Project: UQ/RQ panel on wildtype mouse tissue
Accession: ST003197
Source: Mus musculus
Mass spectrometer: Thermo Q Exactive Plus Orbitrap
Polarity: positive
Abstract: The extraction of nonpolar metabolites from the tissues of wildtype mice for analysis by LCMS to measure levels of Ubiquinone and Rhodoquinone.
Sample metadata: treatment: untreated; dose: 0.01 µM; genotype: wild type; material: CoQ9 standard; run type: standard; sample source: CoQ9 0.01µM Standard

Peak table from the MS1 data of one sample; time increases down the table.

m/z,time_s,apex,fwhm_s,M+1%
631.5,287,2.2e4,4,-
784.7,287,2.2e4,3,-
659.5,287,1.6e4,10,-
743.6,287,1.5e4,13,-
852.7,287,1.1e4,23,-
700.5,287,1.1e4,4,-
716.6,288,2.1e4,4,50
689.5,288,1.7e4,9,-
688.5,288,1.5e4,4,-
722.7,288,1.3e4,8,-
764.7,288,1.3e4,17,-
727.6,288,1.3e4,12,-
697.6,288,9.3e3,9,-
748.7,288,4.3e4,6,54
624.6,288,3.4e4,4,54
650.6,288,1.3e4,7,-
694.5,288,1.3e4,6,-
862.8,288,1.2e4,8,-
646.6,289,5.3e4,2,-
636.6,289,1.9e4,6,-
668.6,289,1.7e4,11,-
774.7,289,1.5e4,3,-
769.6,289,1.3e4,17,-
744.6,289,1.2e4,6,-
878.8,289,1.1e4,9,-
671.6,289,1.1e4,16,-
808.7,289,1.1e4,6,-
802.6,289,1.0e4,9,-
643.5,289,1.0e4,7,-
888.8,290,1.6e4,10,-
640.6,290,1.4e4,5,-
700.6,290,9.4e3,4,-
848.7,290,2.7e4,5,71
628.5,290,2.6e4,10,-
619.5,290,2.5e4,6,37
806.7,290,2.3e4,7,47
853.6,290,1.3e4,17,73
770.6,290,1.2e4,15,-
641.6,290,1.1e4,7,-
726.6,290,9.2e3,10,-
615.6,291,4.8e4,12,-
624.6,291,3.8e4,2,49
672.6,291,2.7e4,5,-
651.5,291,2.5e4,6,38
827.7,291,1.2e4,7,-
740.6,291,9.5e3,7,-
704.6,292,5.1e4,5,44
671.5,292,2.6e4,28,-
730.7,292,2.1e4,3,52
853.7,292,1.4e4,9,-
602.6,292,1.4e4,4,-
666.8,292,1.0e4,8,-
847.6,293,1.3e4,14,-
696.7,293,1.3e4,10,-
738.7,293,8.8e3,10,-
713.6,293,1.3e4,16,-
782.7,293,1.0e4,6,-
842.7,294,2.1e4,23,-
646.8,294,1.8e4,4,-
804.7,294,1.5e4,4,-
834.7,294,1.4e4,12,-
656.5,294,1.4e4,3,-
719.5,294,1.4e4,14,-
833.6,294,1.3e4,3,-
698.8,294,1.2e4,7,-
843.7,294,2.2e4,15,-
639.7,294,2.2e4,4,-
762.7,294,1.8e4,9,58
964.8,294,1.7e4,6,-
655.5,294,1.7e4,10,-
836.7,294,1.3e4,9,-
627.5,294,1.3e4,13,-
831.6,294,9.1e3,8,-
973.8,294,9.0e3,8,-
600.6,295,1.9e4,9,-
601.5,295,1.6e4,9,-
850.7,295,1.6e4,14,40
864.7,295,1.1e4,6,-
860.7,295,1.1e4,36,-
628.6,296,4.0e4,4,41
820.7,296,1.5e4,15,-
768.6,296,8.6e3,12,-
870.7,296,4.3e4,313,69
686.6,296,3.5e4,4,45
898.8,296,3.5e4,116,-
600.6,296,2.3e4,10,-
659.5,296,2.1e4,9,-
744.6,296,1.7e4,12,-
880.6,296,1.7e4,5,-
856.7,296,1.5e4,22,-
757.6,296,1.4e4,6,-
904.7,296,1.3e4,19,-
879.7,296,1.2e4,6,-
827.7,296,1.2e4,10,-
803.6,296,1.1e4,30,-
746.7,296,1.0e4,13,-
755.6,296,9.7e3,21,-
619.6,296,8.6e3,18,-
607.5,297,4.3e4,6,39
924.8,297,3.4e4,16,-
864.3,297,2.4e4,2,-
672.5,297,2.2e4,226,-
718.7,297,2.2e4,4,51
660.5,297,1.7e4,54,-
866.3,297,1.7e4,2,-
646.8,297,1.6e4,35,-
699.4,297,1.4e4,11,-
698.7,297,1.4e4,6,-
862.8,297,1.3e4,14,-
965.7,297,1.3e4,8,-
717.6,297,1.1e4,9,-
778.7,297,1.0e4,7,-
817.5,297,1.0e4,6,-
732.6,297,9.2e3,7,-
925.7,298,3.7e4,15,58
633.1,298,3.6e4,3,-
665.6,298,2.9e4,5,35
928.7,298,2.0e4,42,-
691.6,298,1.4e4,2,-
656.5,298,1.2e4,3,-
952.7,298,1.2e4,5,-
750.8,298,9.1e3,6,-
841.7,298,2.9e4,36,-
628.5,298,2.9e4,9,-
857.7,298,2.8e4,17,-
901.7,298,2.2e4,18,-
818.6,298,2.1e4,4,-
629.5,298,2.1e4,7,-
759.6,298,2.0e4,7,-
773.6,298,1.9e4,11,-
878.8,298,1.3e4,14,-
890.7,298,1.3e4,25,-
758.6,298,1.3e4,25,-
618.6,298,1.2e4,9,-
802.6,298,1.1e4,6,-
621.4,299,3.0e4,135,-
819.6,299,2.3e4,6,-
799.6,299,2.0e4,18,-
609.6,299,1.8e4,13,53
657.5,299,1.7e4,10,-
874.8,299,1.5e4,18,-
900.7,299,1.5e4,14,-
747.6,299,1.5e4,17,-
666.6,299,1.4e4,7,-
769.6,299,1.3e4,11,-
791.6,299,1.2e4,44,-
864.7,299,1.1e4,15,-
846.7,299,1.1e4,17,-
848.7,299,1.0e4,7,-
729.4,299,3.0e4,6,50
688.5,299,2.6e4,17,-
796.6,299,2.0e4,4,-
783.6,299,1.8e4,6,-
608.6,299,1.7e4,5,-
661.5,299,1.5e4,7,68
798.7,299,1.5e4,11,-
714.7,299,1.3e4,10,-
720.7,299,1.2e4,18,-
638.2,300,1.9e4,3,-
730.4,300,1.7e4,8,-
776.7,300,1.5e4,6,-
714.7,301,1.4e4,13,-
668.6,301,1.3e4,6,-
828.6,301,1.3e4,5,-
972.8,301,1.2e4,6,-
757.6,301,1.2e4,7,-
844.7,301,1.1e4,28,-
820.7,301,8.5e3,5,-
899.7,301,2.6e4,43,44
825.7,301,1.8e4,7,62
659.5,301,1.7e4,10,-
876.8,301,1.7e4,5,80
698.8,301,1.4e4,12,-
946.7,301,1.2e4,12,-
697.6,301,1.0e4,7,-
606.5,301,9.7e3,9,-
642.6,302,2.9e4,4,41
609.6,302,1.2e4,6,-
656.5,302,1.1e4,6,-
621.5,302,3.6e4,6,45
813.6,302,2.8e4,8,-
771.6,302,1.7e4,12,76
836.6,302,1.2e4,7,-
652.6,303,4.6e4,11,46
605.5,303,4.5e4,15,31
674.6,303,3.2e4,6,44
797.6,303,2.5e4,5,-
810.6,303,1.9e4,98,-
664.7,303,1.7e4,9,-
601.5,303,1.6e4,6,-
740.6,303,1.5e4,6,67
833.6,303,1.0e4,36,-
661.6,303,9.7e3,4,-
724.5,303,8.7e3,15,-
732.7,304,1.7e4,5,44
834.7,304,1.6e4,5,-
679.6,304,1.2e4,4,-
782.6,304,1.1e4,14,-
767.7,304,1.0e4,4,-
705.5,304,9.8e3,9,-
855.2,304,8.7e3,2,-
668.6,304,1.6e4,6,-
633.6,304,1.4e4,7,-
854.7,304,1.1e4,7,-
769.7,304,1.1e4,3,-
781.6,305,8.9e3,7,-
652.6,306,5.3e4,4,41
628.5,306,2.5e4,7,-
745.6,306,1.7e4,10,-
716.6,306,1.7e4,16,34
884.2,306,1.4e4,3,-
704.5,306,1.2e4,28,-
830.6,306,1.0e4,14,-
734.7,306,9.3e3,6,-
764.7,306,9.2e3,6,-
624.6,306,8.9e3,9,-
802.6,306,1.1e4,16,-
851.7,306,8.7e3,6,-
631.6,307,1.3e4,7,-
714.7,307,1.2e4,11,-
782.7,307,1.1e4,18,-
656.5,307,1.0e4,12,-
662.7,307,8.6e3,4,-
618.6,307,1.5e4,13,-
682.8,307,1.1e4,5,-
606.5,307,9.5e3,3,-
773.6,308,1.6e4,7,-
699.5,308,1.4e4,15,-
879.8,308,1.2e4,9,-
780.6,308,9.0e3,10,-
652.6,309,3.3e4,2,-
628.5,309,2.2e4,4,-
834.7,309,1.5e4,5,-
798.7,309,1.4e4,5,-
874.8,309,1.3e4,26,-
862.7,309,1.2e4,4,-
630.6,309,4.2e4,11,-
734.7,309,8.4e3,8,-
635.6,310,1.1e4,4,-
852.7,310,1.0e4,8,-
942.2,310,9.9e3,4,-
641.6,310,9.7e3,5,-
957.7,310,9.6e3,22,-
662.7,310,8.9e3,5,-
645.5,311,1.9e4,11,-
631.5,311,1.8e4,34,-
862.7,311,1.2e4,11,-
798.7,311,8.5e3,2,-
829.6,312,1.1e4,54,-
836.7,312,1.0e4,32,-
602.6,312,9.3e3,22,-
873.7,312,9.1e3,21,-
668.6,312,1.5e4,6,-
746.7,312,1.4e4,6,-
784.6,312,9.8e3,14,-
755.6,312,8.6e3,20,-
688.5,313,1.9e4,9,62
627.5,313,1.1e4,28,-
880.8,313,1.0e4,7,-
961.7,313,9.2e3,11,-
971.3,313,9.1e3,5,-
754.6,313,8.5e3,12,-
857.7,314,2.0e4,15,-
698.8,314,1.5e4,8,-
971.7,314,1.2e4,25,-
952.7,314,1.2e4,6,-
798.7,314,1.1e4,3,-
682.8,314,1.1e4,9,-
662.7,314,1.1e4,2,-
641.6,314,1.0e4,5,-
661.5,314,1.3e4,11,-
668.6,315,1.4e4,4,-
696.6,315,1.4e4,12,-
678.7,315,9.1e3,16,-
716.6,317,1.5e4,39,-
633.6,317,1.4e4,17,-
798.7,317,1.1e4,7,-
644.6,317,1.9e4,4,-
649.6,317,1.0e4,3,-
771.6,317,9.6e3,3,-
899.7,318,2.1e4,7,-
773.6,318,1.3e4,4,-
657.5,318,1.9e4,9,-
840.7,318,1.6e4,33,-
659.5,318,1.4e4,6,-
890.8,318,1.3e4,25,-
769.6,318,1.1e4,6,-
643.5,318,9.6e3,15,-
688.5,319,1.6e4,7,-
655.6,319,1.1e4,8,-
940.3,319,1.1e4,2,-
976.8,319,1.1e4,6,-
965.7,319,1.0e4,26,-
938.3,319,1.0e4,2,-
939.3,319,9.8e3,2,-
982.3,320,4.6e4,39,-
766.5,320,2.1e4,32,-
730.6,320,1.6e4,25,-
650.7,320,1.0e4,11,-
752.5,320,2.1e4,58,-
946.7,320,9.5e3,36,-
651.0,320,8.5e3,15,-
624.6,320,8.4e3,11,-
610.6,321,3.7e4,7,-
767.5,321,1.6e4,34,-
700.5,321,8.8e3,5,-
668.6,322,1.7e4,6,-
684.4,322,1.5e4,4,-
618.6,322,1.4e4,6,-
684.5,322,1.4e4,9,-
661.5,322,1.4e4,8,-
782.7,322,1.2e4,17,-
744.6,322,1.1e4,7,-
825.7,322,1.0e4,6,-
662.7,322,1.0e4,6,-
862.7,322,9.7e3,5,-
808.5,322,9.6e3,7,-
640.5,322,8.7e3,26,-
773.6,322,1.6e4,5,-
698.8,323,1.2e4,7,-
950.7,324,1.4e4,36,-
851.7,324,9.4e3,17,-
962.7,324,9.3e3,4,-
696.6,325,1.2e4,6,-
853.7,325,1.1e4,15,71
640.7,325,1.1e4,8,-
846.6,325,8.8e3,14,-
667.7,325,1.5e4,6,-
700.5,325,8.9e3,10,-
688.5,326,1.5e4,4,-
773.6,326,1.5e4,6,-
983.3,327,3.2e4,36,56
714.7,327,1.3e4,17,-
704.5,327,1.1e4,6,-
692.7,327,1.0e4,13,62
794.6,327,9.2e3,27,-
980.3,327,5.0e4,41,93
666.7,327,4.3e4,12,-
699.6,327,3.9e4,3,-
705.5,327,1.3e4,11,-
730.7,327,1.2e4,21,-
784.6,327,1.1e4,25,-
798.6,327,1.0e4,9,-
849.6,327,1.0e4,11,-
880.8,327,8.8e3,4,-
629.5,328,2.7e4,17,-
877.7,328,1.2e4,9,-
900.7,328,1.1e4,21,-
955.7,328,1.1e4,9,-
834.6,328,9.1e3,18,-
757.6,329,1.1e4,36,-
855.7,329,8.9e3,7,-
610.6,330,3.2e4,2,41
899.7,330,2.3e4,25,-
963.7,330,1.4e4,14,-
668.6,330,1.3e4,11,-
682.8,330,1.3e4,13,-
879.8,330,1.3e4,22,-
862.7,330,1.2e4,8,-
651.6,330,1.2e4,14,-
977.7,330,1.1e4,10,-
821.6,330,9.5e3,38,-
620.5,331,5.0e4,4,-
915.7,331,4.2e4,219,-
792.6,331,3.0e4,33,-
630.6,331,2.9e4,14,-
673.5,331,2.7e4,52,-
630.8,331,2.1e4,12,-
738.5,331,2.0e4,7,49
857.7,331,1.9e4,15,-
646.8,331,1.9e4,31,-
659.5,331,1.8e4,22,-
902.7,331,1.5e4,7,-
773.6,331,1.5e4,7,-
601.5,331,1.4e4,11,-
656.5,331,1.4e4,9,-
798.7,331,1.3e4,6,-
853.7,331,1.1e4,9,73
662.7,331,1.1e4,8,-
782.7,331,1.1e4,11,-
952.7,331,1.1e4,18,-
961.7,331,1.1e4,11,59
856.7,331,1.1e4,21,-
800.6,331,1.0e4,46,-
969.7,331,9.7e3,17,-
769.6,331,9.6e3,17,-
667.5,331,9.4e3,21,-
832.6,331,9.4e3,26,-
852.7,331,9.2e3,14,-
771.6,331,9.0e3,19,-
878.7,331,8.7e3,14,-
669.4,331,2.6e4,263,-
657.5,331,2.1e4,23,-
841.7,331,2.1e4,38,-
959.7,331,8.8e3,12,-
655.5,332,1.8e4,43,-
696.7,332,1.4e4,6,-
767.5,332,1.4e4,2,-
972.8,332,1.1e4,12,88
717.6,332,1.1e4,32,-
